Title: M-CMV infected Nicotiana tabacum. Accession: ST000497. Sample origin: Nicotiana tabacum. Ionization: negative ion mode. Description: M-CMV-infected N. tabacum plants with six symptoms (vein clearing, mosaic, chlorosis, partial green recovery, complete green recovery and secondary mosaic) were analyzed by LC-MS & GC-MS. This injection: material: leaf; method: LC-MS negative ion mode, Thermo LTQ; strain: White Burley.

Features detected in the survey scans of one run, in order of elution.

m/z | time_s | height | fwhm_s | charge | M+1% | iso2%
607.1 | 171 | 6.8e2 | 5 | - | - | -
639.3 | 171 | 2.6e3 | 2 | 1 | 38 | -
389.0 | 171 | 1.5e3 | 5 | - | - | -
265.1 | 171 | 1.3e3 | 4 | - | - | -
395.1 | 171 | 1.2e3 | 3 | - | - | -
86.1 | 171 | 9.7e2 | 4 | - | - | -
536.2 | 171 | 6.9e2 | 5 | - | - | -
160.2 | 172 | 1.8e3 | 16 | - | - | -
263.1 | 172 | 1.6e3 | 2 | - | - | -
507.3 | 172 | 9.8e2 | 2 | 1 | 53 | -
314.3 | 172 | 7.6e2 | 8 | - | - | -
479.2 | 172 | 3.9e3 | 2 | 1 | 18 | -
435.2 | 172 | 2.9e3 | 2 | 1 | 30 | -
303.1 | 172 | 2.7e3 | 2 | 1 | 17 | -
473.2 | 172 | 1.8e3 | 3 | - | - | -
414.2 | 172 | 7.9e2 | 4 | - | - | -
472.7 | 173 | 1.9e3 | 2 | - | - | -
413.0 | 173 | 1.6e3 | 3 | - | - | -
807.2 | 173 | 1.5e3 | 1 | 1 | 70 | -
260.2 | 173 | 7.1e2 | 4 | - | - | -
412.1 | 173 | 6.9e2 | 4 | - | - | -
670.2 | 173 | 6.8e2 | 2 | - | - | -
373.1 | 173 | 1.3e3 | 5 | - | - | -
250.8 | 173 | 1.1e3 | 4 | - | - | -
514.4 | 173 | 8.8e2 | 3 | - | - | -
497.6 | 173 | 7.8e2 | 8 | - | - | -
279.3 | 173 | 7.3e2 | 6 | - | - | -
440.5 | 173 | 7.3e2 | 3 | - | - | -
409.0 | 174 | 1.0e3 | 1 | - | - | -
838.1 | 174 | 9.6e2 | 3 | - | - | -
238.6 | 174 | 9.5e2 | 3 | - | - | -
273.2 | 174 | 8.2e2 | 7 | - | - | -
415.1 | 174 | 7.0e2 | 4 | - | - | -
594.3 | 174 | 6.8e2 | 8 | - | - | -
387.1 | 174 | 4.3e3 | 4 | - | - | -
144.2 | 174 | 3.2e3 | 31 | - | - | -
431.2 | 174 | 1.4e3 | 2 | - | - | -
372.4 | 174 | 1.4e3 | 3 | - | - | -
418.3 | 174 | 1.1e3 | 1 | - | - | -
389.3 | 174 | 1.1e3 | 7 | - | - | -
430.2 | 174 | 9.8e2 | 2 | - | - | -
299.1 | 174 | 9.2e2 | 4 | - | - | -
371.3 | 174 | 8.0e2 | 4 | - | - | -
146.0 | 174 | 5.9e3 | 44 | - | - | -
247.0 | 174 | 2.5e3 | 4 | - | - | -
477.3 | 174 | 1.0e3 | 3 | - | - | -
251.2 | 174 | 8.2e2 | 4 | - | - | -
392.2 | 174 | 7.5e2 | 2 | - | - | -
111.1 | 175 | 2.7e3 | 19 | - | - | -
641.3 | 175 | 1.6e3 | 4 | - | - | -
296.1 | 175 | 1.0e3 | 2 | - | - | -
284.2 | 175 | 3.9e3 | 5 | - | - | -
379.3 | 175 | 2.2e3 | 2 | 1 | 35 | -
840.5 | 175 | 1.2e3 | 2 | - | - | -
388.4 | 175 | 1.1e3 | 3 | - | - | -
378.2 | 175 | 9.5e2 | 4 | - | - | -
210.1 | 175 | 9.2e2 | 20 | - | - | -
578.1 | 175 | 8.6e2 | 3 | - | - | -
383.2 | 175 | 7.8e2 | 4 | - | - | -
824.3 | 175 | 6.9e2 | 5 | 1 | 62 | -
859.1 | 175 | 6.7e2 | 6 | 1 | 67 | -
622.2 | 176 | 5.7e3 | 2 | 1 | 33 | -
244.0 | 176 | 5.4e3 | 3 | - | - | -
636.2 | 176 | 3.8e3 | 3 | 1 | 29 | -
261.1 | 176 | 3.6e3 | 3 | - | - | -
385.2 | 176 | 3.5e3 | 3 | - | - | -
236.0 | 176 | 2.7e3 | 3 | - | - | -
403.2 | 176 | 2.2e3 | 2 | 1 | 28 | -
297.2 | 176 | 1.9e3 | 3 | - | - | -
272.2 | 176 | 1.7e3 | 3 | - | - | -
329.3 | 176 | 1.4e3 | 2 | - | - | -
640.0 | 176 | 1.3e3 | 3 | - | - | -
638.3 | 176 | 1.3e3 | 2 | - | - | -
305.3 | 176 | 1.2e3 | 2 | - | - | -
424.3 | 176 | 1.0e3 | 7 | - | - | -
493.3 | 176 | 9.8e2 | 4 | - | - | -
298.1 | 176 | 7.6e2 | 4 | - | - | -
238.1 | 176 | 7.2e2 | 2 | - | - | -
261.8 | 176 | 4.4e3 | 2 | 1 | 30 | -
234.0 | 176 | 3.5e3 | 2 | - | - | -
819.1 | 176 | 3.3e3 | 2 | 1 | 38 | -
634.3 | 176 | 2.9e3 | 4 | 1 | 38 | -
855.0 | 176 | 2.8e3 | 3 | - | - | -
243.1 | 176 | 2.6e3 | 4 | - | - | -
259.1 | 176 | 2.5e3 | 3 | - | - | -
359.4 | 176 | 2.2e3 | 3 | 1 | 24 | -
451.0 | 176 | 2.2e3 | 3 | 1 | 32 | -
245.0 | 176 | 2.1e3 | 3 | - | - | -
841.2 | 176 | 2.1e3 | 3 | - | - | -
600.2 | 176 | 2.1e3 | 2 | - | - | -
245.9 | 176 | 2.1e3 | 3 | - | - | -
842.2 | 176 | 1.9e3 | 2 | - | - | -
624.1 | 176 | 1.9e3 | 2 | - | - | -
843.2 | 176 | 1.7e3 | 3 | - | - | -
285.2 | 176 | 1.6e3 | 3 | - | - | -
453.1 | 176 | 1.5e3 | 2 | 1 | 46 | -
422.1 | 176 | 1.5e3 | 3 | - | - | -
994.9 | 176 | 1.3e3 | 2 | - | - | -
363.2 | 176 | 1.1e3 | 4 | - | - | -
602.2 | 176 | 9.7e2 | 3 | - | - | -
504.1 | 176 | 9.7e2 | 2 | - | - | -
655.4 | 176 | 8.7e2 | 3 | - | - | -
953.0 | 176 | 7.1e2 | 3 | - | - | -
821.1 | 177 | 4.9e3 | 4 | 1 | 38 | -
437.1 | 177 | 4.5e3 | 2 | 1 | 19 | -
433.2 | 177 | 3.0e3 | 1 | 1 | 20 | -
293.2 | 177 | 2.9e3 | 2 | 1 | 29 | -
823.1 | 177 | 2.4e3 | 2 | - | - | -
300.3 | 177 | 2.2e3 | 4 | - | - | -
289.1 | 177 | 1.8e3 | 2 | - | - | -
607.5 | 177 | 1.8e3 | 2 | - | - | -
439.2 | 177 | 1.6e3 | 3 | - | - | -
838.9 | 177 | 1.3e3 | 2 | - | - | -
258.1 | 177 | 1.3e3 | 3 | - | - | -
440.1 | 177 | 1.1e3 | 2 | - | - | -
485.1 | 177 | 1.0e3 | 6 | - | - | -
470.0 | 177 | 5.4e3 | 1 | 1 | 28 | -
286.2 | 177 | 2.1e3 | 3 | - | - | -
407.3 | 177 | 2.0e3 | 2 | - | - | -
216.2 | 177 | 1.9e3 | 2 | - | - | -
313.0 | 177 | 1.6e3 | 3 | - | - | -
361.4 | 177 | 1.3e3 | 7 | - | - | -
384.3 | 177 | 1.3e3 | 4 | - | - | -
386.1 | 177 | 1.0e3 | 3 | - | - | -
322.1 | 177 | 7.7e2 | 5 | - | - | -
484.5 | 177 | 7.6e2 | 5 | - | - | -
487.3 | 177 | 7.1e2 | 6 | - | - | -
887.7 | 177 | 6.9e2 | 3 | 1 | 56 | -
465.2 | 178 | 1.6e3 | 2 | - | - | -
316.2 | 178 | 1.2e3 | 4 | - | - | -
347.2 | 178 | 9.7e2 | 4 | - | - | -
403.2 | 178 | 1.3e3 | 3 | - | - | -
314.8 | 178 | 7.1e2 | 6 | - | - | -
566.2 | 179 | 7.9e2 | 5 | - | - | -
303.2 | 179 | 7.9e2 | 3 | - | - | -
414.3 | 179 | 2.0e3 | 4 | - | - | -
427.1 | 179 | 8.0e2 | 3 | - | - | -
506.1 | 179 | 7.5e2 | 6 | - | - | -
570.0 | 179 | 7.3e2 | 4 | - | - | -
234.9 | 179 | 7.2e2 | 3 | - | - | -
479.2 | 180 | 1.6e3 | 2 | - | - | -
519.0 | 180 | 9.4e2 | 5 | - | - | -
725.3 | 180 | 8.8e2 | 4 | - | - | -
521.2 | 180 | 7.7e2 | 3 | - | - | -
506.3 | 180 | 7.4e2 | 5 | - | - | -
366.2 | 180 | 5.5e3 | 2 | 1 | 21 | 14
593.3 | 180 | 3.2e3 | 3 | - | - | -
293.3 | 180 | 2.7e3 | 2 | - | - | -
429.2 | 180 | 1.8e3 | 2 | 1 | 39 | -
376.9 | 180 | 1.4e3 | 2 | - | - | -
176.1 | 180 | 8.8e2 | 14 | - | - | -
659.3 | 180 | 8.2e2 | 2 | - | - | -
554.6 | 180 | 8.2e2 | 5 | - | - | -
698.1 | 180 | 7.3e2 | 3 | - | - | -
315.3 | 180 | 6.9e2 | 3 | - | - | -
146.0 | 181 | 6.0e3 | 13 | - | - | -
236.9 | 181 | 1.2e3 | 6 | - | - | -
372.9 | 181 | 1.1e3 | 2 | - | - | -
372.0 | 181 | 8.6e2 | 3 | - | - | -
695.8 | 181 | 8.5e2 | 3 | - | - | -
541.4 | 181 | 7.2e2 | 5 | - | - | -
555.2 | 181 | 6.9e2 | 3 | - | - | -
449.2 | 181 | 6.7e2 | 3 | - | - | -
236.5 | 181 | 1.2e3 | 4 | - | - | -
178.2 | 181 | 2.1e3 | 3 | - | - | -
140.1 | 181 | 8.8e2 | 14 | - | - | -
277.2 | 181 | 7.1e2 | 8 | - | - | -
683.3 | 181 | 7.1e2 | 5 | - | - | -
716.3 | 182 | 5.3e3 | 2 | 1 | 45 | -
341.1 | 182 | 1.5e3 | 2 | 1 | 30 | -
358.1 | 182 | 1.1e3 | 6 | - | - | -
411.3 | 182 | 7.7e2 | 3 | - | - | -
395.1 | 182 | 6.7e2 | 8 | - | - | -
382.5 | 182 | 6.7e2 | 5 | - | - | -
375.1 | 182 | 2.8e3 | 2 | 1 | 29 | -
374.3 | 182 | 1.6e3 | 2 | - | - | -
238.2 | 182 | 1.2e3 | 3 | - | - | -
413.3 | 182 | 7.3e2 | 6 | - | - | -
287.2 | 182 | 7.1e2 | 5 | - | - | -
458.5 | 182 | 6.8e2 | 6 | - | - | -
641.2 | 182 | 6.7e2 | 4 | - | - | -
215.2 | 183 | 3.7e3 | 2 | - | - | -
357.3 | 183 | 2.4e3 | 3 | - | - | -
397.2 | 183 | 1.7e3 | 2 | - | - | -
252.2 | 183 | 7.8e2 | 9 | - | - | -
503.2 | 183 | 7.4e2 | 3 | - | - | -
286.7 | 183 | 7.3e2 | 4 | - | - | -
669.9 | 183 | 6.9e2 | 4 | - | - | -
871.4 | 183 | 6.6e2 | 2 | - | - | -
250.6 | 183 | 3.2e3 | 1 | - | - | -
447.6 | 183 | 6.9e2 | 6 | - | - | -
372.3 | 184 | 1.2e3 | 3 | - | - | -
448.9 | 184 | 6.7e2 | 2 | - | - | -
643.1 | 184 | 5.9e3 | 3 | 1 | 33 | -
485.2 | 184 | 1.7e3 | 2 | - | - | -
403.2 | 184 | 1.3e3 | 5 | - | - | -
486.3 | 184 | 1.0e3 | 3 | - | - | -
350.2 | 185 | 2.3e3 | 2 | 1 | 34 | -
236.7 | 185 | 1.6e3 | 4 | - | - | -
551.3 | 185 | 1.4e3 | 2 | - | - | -
293.1 | 185 | 1.3e3 | 2 | - | - | -
315.1 | 185 | 1.1e3 | 3 | - | - | -
684.3 | 185 | 1.0e3 | 3 | - | - | -
552.4 | 185 | 9.2e2 | 2 | - | - | -
753.4 | 185 | 6.8e2 | 3 | - | - | -
716.3 | 185 | 3.9e3 | 2 | 1 | 34 | 22
685.7 | 185 | 1.7e3 | 4 | - | - | -
317.3 | 185 | 1.2e3 | 5 | - | - | -
670.3 | 185 | 1.1e3 | 2 | - | - | -
448.2 | 185 | 7.4e2 | 6 | - | - | -
266.5 | 185 | 6.9e2 | 7 | - | - | -
362.1 | 186 | 2.2e3 | 3 | - | - | -
445.2 | 186 | 2.0e3 | 2 | - | - | -
708.4 | 186 | 1.4e3 | 1 | 1 | 54 | -
724.3 | 186 | 1.4e3 | 2 | - | - | -
342.9 | 186 | 1.2e3 | 3 | - | - | -
725.4 | 186 | 1.1e3 | 3 | - | - | -
263.1 | 186 | 7.1e2 | 12 | - | - | -
464.3 | 186 | 6.8e2 | 11 | - | - | -
258.4 | 186 | 6.7e2 | 5 | - | - | -
437.3 | 186 | 1.4e3 | 4 | - | - | -
417.3 | 186 | 1.3e3 | 2 | 1 | 28 | -
258.9 | 186 | 1.3e3 | 8 | - | - | -
341.0 | 186 | 1.3e3 | 4 | - | - | -
349.1 | 186 | 1.1e3 | 3 | - | - | -
250.9 | 187 | 1.5e3 | 6 | - | - | -
597.4 | 187 | 7.3e2 | 2 | - | - | -
391.3 | 187 | 7.1e2 | 7 | - | - | -
222.2 | 187 | 1.2e3 | 4 | - | - | -
261.1 | 187 | 1.1e3 | 6 | - | - | -
267.0 | 187 | 1.1e3 | 9 | - | - | -
272.5 | 187 | 8.1e2 | 3 | - | - | -
237.0 | 188 | 1.1e3 | 21 | - | - | -
282.2 | 188 | 1.0e3 | 9 | - | - | -
435.3 | 188 | 1.0e3 | 3 | - | - | -
482.3 | 188 | 8.0e2 | 2 | - | - | -
614.4 | 188 | 7.7e2 | 3 | - | - | -
565.5 | 188 | 7.0e2 | 2 | - | - | -
749.1 | 188 | 7.0e2 | 4 | - | - | -
491.4 | 188 | 6.8e2 | 2 | - | - | -
217.1 | 188 | 6.7e2 | 11 | - | - | -
479.3 | 188 | 4.0e3 | 3 | 1 | 31 | -
449.1 | 188 | 1.5e3 | 3 | - | - | -
409.3 | 188 | 1.3e3 | 2 | - | - | -
316.9 | 188 | 8.5e2 | 4 | - | - | -
552.8 | 188 | 6.9e2 | 2 | - | - | -
110.1 | 188 | 6.8e2 | 6 | - | - | -
869.4 | 189 | 3.1e3 | 2 | 1 | 50 | 23
385.2 | 189 | 2.4e3 | 2 | - | - | -
853.3 | 189 | 2.1e3 | 2 | 1 | 40 | 18
236.3 | 189 | 1.1e3 | 3 | - | - | -
433.3 | 189 | 1.0e3 | 3 | 1 | 42 | -
592.6 | 189 | 8.4e2 | 2 | - | - | -
425.4 | 189 | 7.3e2 | 4 | - | - | -
264.2 | 189 | 7.2e2 | 8 | - | - | -
207.0 | 189 | 1.6e3 | 43 | - | - | -
527.0 | 190 | 1.7e3 | 3 | 1 | 29 | -
300.2 | 190 | 1.5e3 | 3 | - | - | -
261.2 | 190 | 1.3e3 | 4 | - | - | -
317.9 | 190 | 1.1e3 | 4 | - | - | -
302.0 | 190 | 9.6e2 | 4 | - | - | -
772.0 | 190 | 8.4e2 | 2 | - | - | -
301.2 | 190 | 7.2e2 | 8 | - | - | -
325.9 | 191 | 5.8e3 | 3 | 1 | 36 | -
752.1 | 191 | 5.0e3 | 2 | 1 | 43 | -
754.1 | 191 | 4.9e3 | 2 | 1 | 45 | -
777.8 | 191 | 4.3e3 | 3 | 1 | 43 | -
511.1 | 191 | 4.1e3 | 2 | - | - | -
507.1 | 191 | 3.9e3 | 3 | 1 | 28 | -
335.2 | 191 | 3.2e3 | 2 | 1 | 22 | -
289.9 | 191 | 2.8e3 | 2 | - | - | -
673.3 | 191 | 2.6e3 | 2 | 1 | 31 | -
429.1 | 191 | 2.6e3 | 2 | 1 | 34 | -
756.1 | 191 | 2.6e3 | 2 | 1 | 42 | -
716.3 | 191 | 2.4e3 | 4 | 1 | 40 | -
305.0 | 191 | 2.3e3 | 2 | - | - | -
280.0 | 191 | 2.2e3 | 2 | - | - | -
287.8 | 191 | 1.9e3 | 2 | - | - | -
313.9 | 191 | 1.7e3 | 4 | - | - | -
773.9 | 191 | 1.6e3 | 2 | - | - | -
675.9 | 191 | 1.5e3 | 2 | - | - | -
316.0 | 191 | 1.4e3 | 3 | - | - | -
750.2 | 191 | 1.4e3 | 1 | - | - | -
770.1 | 191 | 1.4e3 | 3 | - | - | -
768.0 | 191 | 1.3e3 | 2 | - | - | -
775.9 | 191 | 1.3e3 | 4 | - | - | -
278.0 | 191 | 1.2e3 | 2 | - | - | -
769.1 | 191 | 1.2e3 | 2 | - | - | -
776.6 | 191 | 1.1e3 | 4 | - | - | -
760.4 | 191 | 1.0e3 | 3 | - | - | -
288.9 | 191 | 9.4e2 | 3 | - | - | -
424.1 | 191 | 8.9e2 | 3 | - | - | -
525.0 | 191 | 8.7e2 | 2 | - | - | -
994.9 | 191 | 8.5e2 | 3 | - | - | -
361.3 | 191 | 7.6e2 | 5 | - | - | -
779.9 | 191 | 4.7e3 | 2 | 1 | 46 | 15
305.7 | 191 | 2.5e3 | 3 | - | - | -
428.1 | 191 | 1.2e3 | 3 | - | - | -
356.4 | 191 | 1.1e3 | 3 | - | - | -
529.0 | 191 | 1.0e3 | 4 | - | - | -
307.0 | 191 | 9.5e2 | 3 | - | - | -
355.2 | 191 | 8.4e2 | 3 | - | - | -
627.0 | 192 | 2.0e3 | 3 | 1 | 34 | -
625.1 | 192 | 1.9e3 | 1 | 1 | 46 | -
939.4 | 192 | 1.4e3 | 2 | - | - | -
350.2 | 192 | 1.3e3 | 2 | - | - | -
422.0 | 192 | 9.4e2 | 3 | - | - | -
226.0 | 192 | 6.0e3 | 2 | - | - | -
725.4 | 192 | 2.9e3 | 2 | 1 | 42 | -
228.1 | 192 | 2.3e3 | 4 | - | - | -
723.3 | 192 | 1.4e3 | 3 | 1 | 56 | -
388.6 | 192 | 9.6e2 | 5 | - | - | -
670.2 | 192 | 9.1e2 | 2 | - | - | -
544.5 | 192 | 6.7e2 | 10 | - | - | -
839.4 | 192 | 4.8e3 | 2 | 1 | 33 | 18
457.2 | 192 | 1.1e3 | 5 | - | - | -
504.6 | 192 | 7.0e2 | 3 | - | - | -
411.1 | 192 | 6.7e2 | 3 | - | - | -
357.3 | 193 | 1.1e3 | 6 | - | - | -
574.0 | 193 | 9.8e2 | 2 | - | - | -
443.2 | 193 | 9.6e2 | 3 | - | - | -
314.4 | 193 | 9.4e2 | 10 | - | - | -
640.9 | 193 | 8.9e2 | 5 | - | - | -
641.4 | 193 | 8.9e2 | 9 | - | - | -
321.4 | 193 | 7.3e2 | 2 | - | - | -
570.3 | 193 | 6.9e2 | 4 | - | - | -
313.0 | 193 | 3.4e3 | 2 | - | - | -
684.4 | 193 | 1.8e3 | 2 | 1 | 49 | -
399.0 | 193 | 1.6e3 | 3 | - | - | -
677.4 | 193 | 8.1e2 | 2 | - | - | -
686.5 | 193 | 7.2e2 | 5 | - | - | -
327.2 | 194 | 1.9e3 | 3 | - | - | -
765.0 | 194 | 1.8e3 | 2 | 1 | 55 | -
335.2 | 194 | 1.5e3 | 2 | - | - | -
467.2 | 194 | 1.1e3 | 2 | - | - | -
458.3 | 194 | 6.9e2 | 8 | - | - | -
423.2 | 194 | 9.2e2 | 3 | - | - | -
395.2 | 194 | 7.1e2 | 5 | - | - | -
416.4 | 194 | 7.1e2 | 4 | - | - | -
398.2 | 194 | 6.7e2 | 2 | - | - | -
598.1 | 195 | 4.8e3 | 3 | 1 | 39 | -
557.2 | 195 | 2.1e3 | 3 | - | - | -
348.8 | 195 | 2.0e3 | 2 | - | - | -
720.4 | 195 | 1.8e3 | 2 | - | - | -
595.8 | 195 | 1.3e3 | 4 | - | - | -
596.5 | 195 | 1.3e3 | 4 | - | - | -
693.2 | 195 | 1.2e3 | 4 | 1 | 53 | -
657.6 | 195 | 1.2e3 | 3 | 1 | 35 | -
573.2 | 195 | 1.2e3 | 5 | - | - | -
559.2 | 195 | 8.1e2 | 3 | - | - | -
679.2 | 195 | 8.0e2 | 4 | - | - | -
742.3 | 195 | 7.4e2 | 3 | 1 | 73 | -
703.4 | 195 | 7.3e2 | 9 | - | - | -
571.1 | 195 | 1.5e3 | 4 | 1 | 44 | -
272.3 | 195 | 6.9e2 | 4 | - | - | -
613.3 | 195 | 6.8e2 | 8 | - | - | -
413.2 | 196 | 2.4e3 | 2 | - | - | -
382.2 | 196 | 2.1e3 | 2 | 1 | 33 | 26
871.4 | 196 | 1.4e3 | 4 | 1 | 55 | -
196.1 | 196 | 6.9e2 | 17 | - | - | -
350.3 | 196 | 6.7e2 | 5 | - | - | -
381.3 | 196 | 2.4e3 | 2 | - | - | -
451.3 | 196 | 1.6e3 | 2 | - | - | -
291.0 | 196 | 1.4e3 | 3 | - | - | -
373.1 | 196 | 1.3e3 | 4 | - | - | -
670.4 | 196 | 1.2e3 | 1 | - | - | -
206.3 | 196 | 1.1e3 | 5 | - | - | -
456.6 | 196 | 7.6e2 | 2 | - | - | -
579.0 | 196 | 7.3e2 | 6 | - | - | -
578.5 | 197 | 8.5e2 | 7 | - | - | -
210.1 | 197 | 7.9e2 | 5 | - | - | -
480.5 | 197 | 2.4e3 | 7 | - | - | -
759.9 | 197 | 1.1e3 | 3 | - | - | -
414.3 | 197 | 8.4e2 | 7 | - | - | -
342.3 | 197 | 7.6e2 | 2 | - | - | -
96.1 | 198 | 1.5e3 | 5 | - | - | -
272.8 | 198 | 1.1e3 | 3 | - | - | -
611.9 | 198 | 7.2e2 | 4 | - | - | -
160.2 | 198 | 1.6e3 | 9 | - | - | -
475.4 | 198 | 1.6e3 | 2 | - | - | -
502.9 | 198 | 8.4e2 | 7 | - | - | -
524.3 | 198 | 7.9e2 | 4 | - | - | -
580.4 | 198 | 7.5e2 | 8 | - | - | -
363.3 | 198 | 6.7e2 | 6 | - | - | -
521.1 | 199 | 3.1e3 | 2 | 1 | 31 | -
846.9 | 199 | 2.1e3 | 3 | - | - | -
254.3 | 199 | 1.9e3 | 3 | - | - | -
519.0 | 199 | 1.6e3 | 1 | - | - | -
520.0 | 199 | 1.0e3 | 2 | - | - | -
425.3 | 199 | 9.2e2 | 2 | - | - | -
383.0 | 199 | 7.5e2 | 3 | - | - | -
258.4 | 199 | 6.9e2 | 4 | - | - | -
472.3 | 199 | 6.7e2 | 5 | - | - | -
381.3 | 199 | 2.4e3 | 3 | - | - | -
417.3 | 199 | 1.6e3 | 2 | - | - | -
279.1 | 199 | 1.1e3 | 5 | - | - | -
293.1 | 199 | 8.3e2 | 2 | - | - | -
652.1 | 199 | 8.2e2 | 4 | - | - | -
659.2 | 199 | 7.9e2 | 3 | - | - | -
338.8 | 199 | 7.6e2 | 5 | - | - | -
